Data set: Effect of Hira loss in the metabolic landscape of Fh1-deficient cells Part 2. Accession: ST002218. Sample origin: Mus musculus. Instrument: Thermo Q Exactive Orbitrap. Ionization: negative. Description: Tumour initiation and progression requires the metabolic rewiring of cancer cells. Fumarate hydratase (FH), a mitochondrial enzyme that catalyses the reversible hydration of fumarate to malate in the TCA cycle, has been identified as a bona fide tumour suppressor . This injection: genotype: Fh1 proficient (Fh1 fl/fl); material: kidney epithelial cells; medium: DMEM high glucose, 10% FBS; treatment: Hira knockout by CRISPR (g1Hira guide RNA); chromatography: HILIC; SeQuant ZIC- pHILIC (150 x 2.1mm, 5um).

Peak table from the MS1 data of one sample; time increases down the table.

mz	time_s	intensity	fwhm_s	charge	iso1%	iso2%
336.878	815	1.3e5	13	-	-	-
218.905	815	9.2e4	9	-	-	-
85.030	817	6.5e5	15	-	-	-
88.040	817	2.9e5	42	-	-	-
434.855	817	1.3e5	8	-	-	-
78.959	819	6.7e5	6	-	-	-
352.959	819	1.1e5	6	-	-	-
222.122	819	6.9e4	44	-	-	-
512.823	819	6.6e4	32	-	-	-
292.924	820	6.9e5	44	-	-	-
510.860	820	1.0e5	37	-	-	-
370.969	820	7.8e4	8	-	-	-
254.991	820	7.7e4	6	-	-	-
129.056	822	3.9e5	13	-	-	-
294.862	822	1.1e5	24	-	-	-
390.901	822	1.1e5	30	-	-	-
244.997	822	1.0e5	10	-	-	-
272.914	822	7.3e4	28	-	-	-
678.916	823	6.6e4	16	-	-	-
78.959	824	6.3e5	19	-	-	-
602.923	826	5.8e5	22	-	-	-
504.928	826	3.9e5	18	1	34	20
402.995	826	3.2e5	22	1	15	-
168.981	826	1.8e5	9	-	-	-
624.902	826	8.3e4	25	-	-	-
158.925	826	6.6e4	10	-	-	-
154.966	827	7.3e5	13	-	-	-
170.997	827	6.0e5	77	-	-	-
442.017	827	5.9e5	20	1	13	-
580.939	827	4.4e5	18	1	12	-
197.895	827	2.4e5	58	-	-	-
251.962	827	1.9e5	20	2	24	-
290.968	827	1.2e5	10	-	-	-
722.878	827	9.9e4	19	-	-	-
71.014	827	9.7e4	132	-	-	-
372.985	827	9.5e4	16	-	-	-
198.893	827	7.3e4	71	-	-	-
101.064	827	6.9e4	37	-	-	-
354.062	827	6.7e4	6	-	-	-
178.884	828	3.1e5	71	-	-	-
700.897	828	2.3e5	18	-	-	-
334.880	828	1.4e5	43	-	-	-
73.030	829	7.6e5	11	-	-	-
115.040	829	5.3e5	81	-	-	-
275.018	829	1.9e5	34	-	-	-
282.962	829	1.2e5	33	-	-	-
187.097	829	6.6e4	46	-	-	-
85.030	831	4.9e5	6	-	-	-
504.945	831	2.2e5	24	-	-	-
604.071	831	2.1e5	10	1	25	-
219.165	831	1.0e5	56	-	-	-
300.950	831	6.6e4	16	-	-	-
111.009	832	6.4e5	6	-	-	-
288.987	833	1.2e5	14	-	-	-
164.072	834	1.0e5	109	-	-	-
290.945	836	6.6e4	57	-	-	-
532.843	837	9.6e4	65	-	-	-
84.009	838	6.8e5	32	-	-	-
85.030	838	4.8e5	9	-	-	-
412.883	838	3.2e5	61	-	-	-
205.035	840	9.2e4	13	-	-	-
166.966	840	6.9e4	19	-	-	-
78.959	841	5.3e5	9	-	-	-
191.013	841	9.9e4	9	-	-	-
377.013	841	7.6e4	19	-	-	-
91.040	842	2.9e5	15	-	-	-
284.268	842	7.6e4	95	-	-	-
78.959	843	4.9e5	20	-	-	-
87.009	843	4.8e5	18	-	-	-
370.021	843	9.7e4	11	-	-	-
98.025	845	7.1e5	23	-	-	-
579.955	845	1.9e5	21	-	-	-
111.009	846	8.8e5	23	-	-	-
219.167	846	8.1e4	13	-	-	-
189.004	846	6.5e4	22	-	-	-
251.470	847	1.2e5	25	-	-	-
503.946	847	8.5e4	28	-	-	-
87.009	848	4.3e5	5	-	-	-
601.939	848	1.7e5	24	-	-	-
95.025	848	7.9e4	138	-	-	-
87.020	848	6.6e4	53	-	-	-
88.040	850	2.7e5	48	-	-	-
422.088	850	1.9e5	10	-	-	-
699.914	850	7.9e4	20	-	-	-
117.019	851	7.2e5	33	1	6	-
173.009	851	4.5e5	11	1	9	-
503.960	852	8.5e4	25	-	-	-
85.030	853	4.7e5	9	-	-	-
98.967	853	2.4e5	48	-	-	-
146.013	853	7.1e4	75	-	-	-
101.024	855	4.0e5	44	-	-	-
434.865	855	1.4e5	77	-	-	-
191.011	855	1.1e5	25	-	-	-
525.994	855	6.9e4	75	-	-	-
254.913	857	3.2e5	76	-	-	-
111.009	858	7.5e5	38	-	-	-
96.960	860	8.5e5	6	-	-	-
84.009	860	7.0e5	10	1	4	-
191.047	860	6.5e4	34	-	-	-
78.959	862	4.4e5	13	-	-	-
147.030	862	2.6e5	27	-	-	-
698.987	862	2.2e5	10	1	17	-
796.964	862	1.0e5	9	-	-	-
601.010	864	2.8e5	9	-	-	-
289.010	864	7.1e4	11	-	-	-
89.025	865	8.9e5	22	-	-	-
87.009	865	4.7e5	17	-	-	-
101.024	865	3.9e5	16	-	-	-
112.052	865	3.4e5	27	-	-	-
94.030	865	8.4e4	148	-	-	-
622.992	865	8.0e4	9	-	-	-
720.969	865	6.8e4	8	-	-	-
264.161	866	7.3e4	123	-	-	-
103.999	867	2.6e5	36	-	-	-
87.009	869	4.3e5	5	-	-	-
166.040	869	7.3e4	109	-	-	-
73.030	870	7.5e5	36	1	5	-
336.888	871	2.4e5	77	-	-	-
159.066	871	1.2e5	147	-	-	-
338.989	872	7.1e5	38	-	-	-
85.030	872	5.1e5	32	1	7	-
458.948	872	7.8e4	52	-	-	-
360.971	876	7.6e4	36	-	-	-
87.009	879	4.7e5	11	-	-	-
116.929	880	8.9e5	6	-	-	-
98.025	880	7.0e5	28	-	-	-
219.165	880	1.0e5	72	-	-	-
136.962	880	9.6e4	65	-	-	-
137.001	880	9.4e4	31	-	-	-
191.011	881	1.1e5	19	-	-	-
456.847	881	8.6e4	62	-	-	-
89.025	883	8.7e5	18	-	-	-
112.052	883	3.4e5	17	-	-	-
84.009	884	6.6e5	15	1	5	-
96.960	884	4.7e5	13	-	-	-
78.919	886	1.2e5	62	-	-	-
543.951	888	8.2e4	21	-	-	-
238.911	889	1.6e5	61	-	-	-
98.025	890	6.9e5	8	-	-	-
521.984	890	5.6e5	19	1	14	-
358.870	892	8.7e4	29	-	-	-
174.988	892	8.0e4	6	-	-	-
85.030	893	4.6e5	15	-	-	-
274.873	893	2.1e5	71	-	-	-
219.165	893	9.4e4	62	-	-	-
191.012	893	8.8e4	19	-	-	-
191.012	893	7.9e4	10	-	-	-
78.959	898	3.5e5	24	-	-	-
94.993	898	2.4e5	74	-	-	-
220.900	898	1.4e5	16	-	-	-
89.025	899	8.0e5	8	-	-	-
225.008	899	2.2e5	9	-	-	-
87.009	901	4.2e5	8	-	-	-
73.030	903	6.8e5	11	-	-	-
91.040	903	2.9e5	8	-	-	-
323.146	903	1.1e5	16	-	-	-
192.920	903	8.3e4	18	-	-	-
209.009	903	8.0e4	9	-	-	-
180.842	903	7.1e4	19	-	-	-
98.025	904	6.6e5	10	-	-	-
84.009	904	6.2e5	13	-	-	-
80.965	904	2.6e5	15	-	-	-
112.937	904	1.2e5	16	-	-	-
237.008	904	1.0e5	8	-	-	-
99.020	904	6.6e4	39	-	-	-
152.927	906	9.1e4	19	-	-	-
272.884	907	8.8e4	38	-	-	-
111.045	907	6.9e4	170	-	-	-
117.929	908	1.6e5	118	-	-	-
73.030	909	7.1e5	19	1	4	-
96.960	909	2.6e5	22	-	-	-
121.051	909	7.3e4	93	-	-	-
134.895	911	8.7e4	56	-	-	-
87.009	912	4.2e5	11	-	-	-
147.030	913	1.7e5	111	-	-	-
195.906	914	1.5e5	115	-	-	-
106.041	914	1.1e5	10	-	-	-
195.051	914	8.6e4	20	-	-	-
84.009	916	5.9e5	6	-	-	-
265.057	916	4.8e5	13	-	-	-
385.016	916	2.0e5	13	-	-	-
287.039	916	1.3e5	15	-	-	-
428.017	916	1.0e5	42	-	-	-
185.091	916	7.5e4	11	-	-	-
194.906	917	9.4e5	100	-	-	-
133.014	917	3.0e5	72	-	-	-
241.145	917	1.5e5	155	-	-	-
313.186	917	1.5e5	11	-	-	-
238.109	917	1.3e5	167	-	-	-
243.075	917	1.2e5	13	-	-	-
170.082	918	6.8e4	165	-	-	-
98.025	920	7.5e5	17	-	-	-
293.176	921	3.0e5	169	-	-	-
210.992	922	2.0e5	9	-	-	-
78.959	923	2.7e5	13	-	-	-
89.025	925	8.6e5	36	-	-	-
85.030	925	4.6e5	19	-	-	-
87.009	925	4.5e5	25	-	-	-
91.040	927	3.0e5	25	-	-	-
274.873	928	6.9e4	15	-	-	-
